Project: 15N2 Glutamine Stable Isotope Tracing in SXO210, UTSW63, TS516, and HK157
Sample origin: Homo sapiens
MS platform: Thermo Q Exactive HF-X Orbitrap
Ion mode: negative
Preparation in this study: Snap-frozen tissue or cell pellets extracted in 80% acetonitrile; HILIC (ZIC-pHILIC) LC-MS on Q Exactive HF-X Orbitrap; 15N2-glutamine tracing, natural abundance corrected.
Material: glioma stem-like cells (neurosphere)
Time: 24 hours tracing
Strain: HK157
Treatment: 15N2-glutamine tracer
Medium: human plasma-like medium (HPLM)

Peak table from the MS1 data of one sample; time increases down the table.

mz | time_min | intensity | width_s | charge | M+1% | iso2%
254.033 | 7.23 | 6.6e5 | 8 | 1 | 7 | 33
270.007 | 7.23 | 2.3e5 | 8 | - | - | -
274.052 | 7.23 | 1.7e5 | 8 | - | - | -
376.138 | 7.23 | 1.4e5 | 9 | - | - | -
169.030 | 7.23 | 1.3e5 | 15 | - | - | -
384.960 | 7.23 | 1.1e5 | 35 | - | - | -
336.036 | 7.23 | 9.3e4 | 8 | - | - | -
285.046 | 7.23 | 9.1e4 | 9 | - | - | -
244.067 | 7.23 | 7.8e4 | 7 | - | - | -
198.016 | 7.23 | 7.4e4 | 12 | - | - | -
156.005 | 7.23 | 6.8e4 | 41 | - | - | -
368.125 | 7.23 | 6.4e4 | 8 | - | - | -
389.966 | 7.23 | 6.0e4 | 10 | - | - | -
455.996 | 7.23 | 5.5e4 | 9 | - | - | -
496.014 | 7.23 | 5.3e4 | 9 | - | - | -
352.010 | 7.23 | 5.0e4 | 9 | - | - | -
116.929 | 7.23 | 4.7e4 | 50 | - | - | -
378.154 | 7.23 | 4.1e4 | 7 | - | - | -
471.970 | 7.23 | 4.0e4 | 9 | - | - | -
132.030 | 7.23 | 3.5e4 | 13 | - | - | -
218.056 | 7.23 | 3.5e4 | 6 | - | - | -
369.121 | 7.25 | 2.5e5 | 8 | - | - | -
141.020 | 7.25 | 6.7e4 | 29 | - | - | -
320.914 | 7.25 | 5.5e4 | 40 | - | - | -
349.948 | 7.25 | 4.5e4 | 10 | - | - | -
163.061 | 7.25 | 4.4e4 | 9 | - | - | -
137.987 | 7.25 | 3.6e4 | 20 | - | - | -
185.995 | 7.27 | 7.4e5 | 224 | - | - | -
94.925 | 7.27 | 3.8e5 | 10 | - | - | -
140.986 | 7.27 | 1.1e5 | 14 | - | - | -
105.019 | 7.27 | 9.2e4 | 15 | - | - | -
101.062 | 7.27 | 8.3e4 | 28 | - | - | -
119.011 | 7.27 | 5.6e4 | 14 | - | - | -
164.994 | 7.27 | 4.4e4 | 37 | - | - | -
333.974 | 7.27 | 4.1e4 | 7 | - | - | -
170.007 | 7.27 | 4.1e4 | 14 | - | - | -
124.973 | 7.27 | 3.6e4 | 14 | - | - | -
101.042 | 7.27 | 3.6e4 | 15 | - | - | -
116.972 | 7.29 | 5.4e5 | 26 | - | - | -
242.052 | 7.29 | 5.2e5 | 33 | 1 | 7 | -
214.975 | 7.29 | 1.4e5 | 7 | - | - | -
168.949 | 7.29 | 1.4e5 | 13 | - | - | -
179.014 | 7.29 | 6.4e4 | 16 | - | - | -
196.079 | 7.29 | 4.2e4 | 14 | - | - | -
154.966 | 7.29 | 4.0e4 | 10 | - | - | -
87.047 | 7.29 | 3.6e4 | 29 | - | - | -
161.046 | 7.31 | 1.2e5 | 25 | - | - | -
155.005 | 7.31 | 1.2e5 | 38 | - | - | -
215.039 | 7.31 | 7.0e4 | 6 | - | - | -
149.045 | 7.31 | 4.4e4 | 13 | - | - | -
134.943 | 7.31 | 3.8e4 | 30 | - | - | -
320.997 | 7.31 | 3.5e4 | 5 | - | - | -
113.024 | 7.33 | 6.6e5 | 23 | - | - | -
179.056 | 7.33 | 6.1e5 | 25 | - | - | -
239.077 | 7.33 | 2.3e5 | 24 | - | - | -
187.098 | 7.33 | 1.6e5 | 12 | - | - | -
307.084 | 7.33 | 8.5e4 | 9 | - | - | -
153.017 | 7.33 | 6.2e4 | 12 | - | - | -
205.053 | 7.33 | 4.6e4 | 19 | - | - | -
228.984 | 7.33 | 3.9e4 | 10 | - | - | -
119.947 | 7.35 | 4.4e5 | 26 | - | - | -
71.014 | 7.35 | 3.0e5 | 16 | - | - | -
118.969 | 7.35 | 1.9e5 | 30 | - | - | -
143.035 | 7.35 | 1.3e5 | 22 | - | - | -
132.946 | 7.35 | 1.0e5 | 27 | - | - | -
157.006 | 7.35 | 5.3e4 | 27 | - | - | -
125.025 | 7.35 | 4.3e4 | 44 | - | - | -
247.063 | 7.35 | 4.1e4 | 8 | - | - | -
135.921 | 7.35 | 3.9e4 | 25 | - | - | -
304.940 | 7.35 | 3.5e4 | 29 | - | - | -
200.023 | 7.36 | 4.0e5 | 7 | - | - | -
121.944 | 7.36 | 1.6e5 | 26 | - | - | -
215.091 | 7.36 | 1.3e5 | 8 | - | - | -
238.911 | 7.36 | 8.8e4 | 32 | - | - | -
222.937 | 7.36 | 6.3e4 | 14 | - | - | -
278.903 | 7.36 | 4.9e4 | 12 | - | - | -
196.900 | 7.36 | 3.9e4 | 22 | - | - | -
112.017 | 7.36 | 3.8e4 | 7 | - | - | -
111.020 | 7.38 | 7.6e5 | 5 | - | - | -
139.984 | 7.38 | 9.3e4 | 6 | - | - | -
134.047 | 7.38 | 7.7e4 | 44 | - | - | -
119.059 | 7.38 | 5.7e4 | 41 | - | - | -
328.925 | 7.38 | 5.3e4 | 20 | - | - | -
235.954 | 7.38 | 4.4e4 | 9 | - | - | -
367.034 | 7.38 | 4.1e4 | 28 | - | - | -
386.978 | 7.38 | 3.5e4 | 64 | - | - | -
188.010 | 7.40 | 1.3e5 | 7 | - | - | -
212.054 | 7.40 | 6.2e4 | 5 | - | - | -
257.036 | 7.42 | 8.5e4 | 10 | - | - | -
74.962 | 7.42 | 7.0e4 | 12 | - | - | -
168.995 | 7.42 | 5.3e4 | 8 | - | - | -
190.007 | 7.42 | 4.7e4 | 6 | - | - | -
155.947 | 7.42 | 3.9e4 | 14 | - | - | -
184.027 | 7.42 | 3.7e4 | 64 | - | - | -
310.115 | 7.44 | 1.5e5 | 7 | - | - | -
323.079 | 7.44 | 9.2e4 | 7 | - | - | -
210.003 | 7.44 | 6.2e4 | 10 | - | - | -
225.977 | 7.44 | 4.6e4 | 8 | - | - | -
215.039 | 7.46 | 2.5e5 | 8 | - | - | -
145.999 | 7.46 | 1.2e5 | 10 | - | - | -
234.047 | 7.46 | 1.1e5 | 8 | - | - | -
168.985 | 7.46 | 9.3e4 | 24 | - | - | -
131.054 | 7.46 | 9.3e4 | 7 | - | - | -
131.046 | 7.46 | 9.2e4 | 7 | - | - | -
170.010 | 7.46 | 6.9e4 | 7 | - | - | -
231.014 | 7.46 | 5.3e4 | 5 | - | - | -
379.029 | 7.46 | 5.0e4 | 8 | - | - | -
307.980 | 7.46 | 4.3e4 | 9 | - | - | -
316.117 | 7.48 | 4.8e5 | 8 | 1 | 11 | -
212.065 | 7.48 | 3.6e5 | 9 | - | - | -
299.088 | 7.48 | 3.2e5 | 6 | - | - | -
152.044 | 7.48 | 2.9e5 | 9 | - | - | -
310.126 | 7.48 | 1.7e5 | 8 | - | - | -
156.998 | 7.48 | 1.1e5 | 34 | - | - | -
205.992 | 7.48 | 1.1e5 | 8 | - | - | -
436.165 | 7.48 | 8.4e4 | 5 | - | - | -
510.098 | 7.48 | 7.5e4 | 6 | - | - | -
321.070 | 7.48 | 7.4e4 | 5 | - | - | -
294.069 | 7.48 | 7.2e4 | 10 | - | - | -
452.139 | 7.48 | 6.9e4 | 5 | - | - | -
417.003 | 7.48 | 6.8e4 | 5 | - | - | -
95.980 | 7.48 | 6.4e4 | 16 | - | - | -
241.092 | 7.48 | 6.2e4 | 6 | - | - | -
359.044 | 7.48 | 5.9e4 | 6 | - | - | -
430.979 | 7.48 | 5.4e4 | 5 | - | - | -
284.030 | 7.48 | 5.4e4 | 10 | - | - | -
241.218 | 7.48 | 4.9e4 | 13 | - | - | -
373.020 | 7.48 | 4.0e4 | 5 | - | - | -
363.004 | 7.48 | 3.6e4 | 9 | - | - | -
363.055 | 7.48 | 3.6e4 | 6 | - | - | -
118.051 | 7.50 | 8.3e5 | 3 | - | - | -
283.030 | 7.50 | 6.1e5 | 9 | - | - | -
203.995 | 7.50 | 4.0e5 | 8 | - | - | -
366.109 | 7.50 | 2.9e5 | 14 | - | - | -
320.073 | 7.50 | 2.3e5 | 5 | - | - | -
341.073 | 7.50 | 2.2e5 | 7 | - | - | -
251.999 | 7.50 | 1.7e5 | 7 | - | - | -
292.073 | 7.50 | 1.4e5 | 8 | - | - | -
228.039 | 7.50 | 1.4e5 | 8 | - | - | -
387.165 | 7.50 | 1.4e5 | 6 | - | - | -
357.047 | 7.50 | 1.2e5 | 6 | - | - | -
415.006 | 7.50 | 8.6e4 | 8 | - | - | -
250.021 | 7.50 | 8.4e4 | 8 | - | - | -
171.006 | 7.50 | 8.3e4 | 9 | - | - | -
141.020 | 7.50 | 7.5e4 | 28 | - | - | -
399.031 | 7.50 | 6.6e4 | 3 | - | - | -
152.996 | 7.50 | 6.2e4 | 8 | - | - | -
343.070 | 7.50 | 5.7e4 | 5 | - | - | -
362.007 | 7.50 | 5.2e4 | 5 | - | - | -
147.996 | 7.50 | 4.7e4 | 7 | - | - | -
341.150 | 7.50 | 4.0e4 | 6 | - | - | -
121.039 | 7.50 | 3.7e4 | 23 | - | - | -
74.033 | 7.50 | 3.7e4 | 40 | - | - | -
112.052 | 7.52 | 4.6e5 | 8 | - | - | -
167.017 | 7.52 | 2.4e5 | 7 | - | - | -
357.032 | 7.52 | 9.2e4 | 6 | - | - | -
245.980 | 7.52 | 8.7e4 | 9 | - | - | -
303.002 | 7.52 | 8.7e4 | 7 | - | - | -
165.006 | 7.52 | 8.4e4 | 7 | - | - | -
247.977 | 7.52 | 8.0e4 | 9 | - | - | -
385.109 | 7.52 | 6.7e4 | 11 | - | - | -
294.992 | 7.52 | 5.6e4 | 6 | - | - | -
490.935 | 7.52 | 4.6e4 | 6 | - | - | -
138.031 | 7.52 | 3.7e4 | 16 | - | - | -
167.061 | 7.54 | 5.0e5 | 7 | - | - | -
168.018 | 7.54 | 4.6e5 | 8 | - | - | -
224.980 | 7.54 | 4.4e5 | 7 | - | - | -
166.982 | 7.54 | 3.0e5 | 9 | - | - | -
298.115 | 7.54 | 2.2e5 | 6 | - | - | -
124.015 | 7.54 | 2.1e5 | 7 | - | - | -
167.025 | 7.54 | 2.1e5 | 6 | - | - | -
166.013 | 7.54 | 1.7e5 | 10 | - | - | -
336.047 | 7.54 | 1.5e5 | 6 | - | - | -
226.977 | 7.54 | 1.3e5 | 7 | - | - | -
115.015 | 7.54 | 1.0e5 | 34 | - | - | -
125.001 | 7.54 | 9.9e4 | 14 | - | - | -
198.016 | 7.54 | 9.4e4 | 11 | - | - | -
261.954 | 7.54 | 8.0e4 | 9 | - | - | -
167.032 | 7.54 | 7.4e4 | 7 | - | - | -
141.049 | 7.54 | 6.2e4 | 8 | - | - | -
349.023 | 7.54 | 5.6e4 | 9 | - | - | -
111.009 | 7.54 | 5.6e4 | 9 | - | - | -
183.005 | 7.54 | 4.8e4 | 17 | - | - | -
119.059 | 7.54 | 4.1e4 | 14 | - | - | -
166.981 | 7.56 | 4.6e5 | 8 | - | - | -
167.062 | 7.56 | 3.0e5 | 9 | - | - | -
211.001 | 7.56 | 2.6e5 | 7 | - | - | -
230.017 | 7.56 | 1.4e5 | 8 | - | - | -
85.030 | 7.56 | 1.3e5 | 29 | - | - | -
176.010 | 7.56 | 1.0e5 | 9 | - | - | -
167.010 | 7.56 | 1.0e5 | 7 | - | - | -
242.985 | 7.56 | 7.3e4 | 37 | - | - | -
268.033 | 7.56 | 6.5e4 | 6 | - | - | -
154.966 | 7.56 | 4.6e4 | 14 | - | - | -
124.040 | 7.56 | 4.2e4 | 25 | - | - | -
93.009 | 7.56 | 4.0e4 | 22 | - | - | -
212.075 | 7.56 | 3.7e4 | 35 | - | - | -
78.919 | 7.58 | 6.0e5 | 6 | - | - | -
258.982 | 7.58 | 2.4e5 | 6 | - | - | -
215.090 | 7.58 | 1.5e5 | 9 | - | - | -
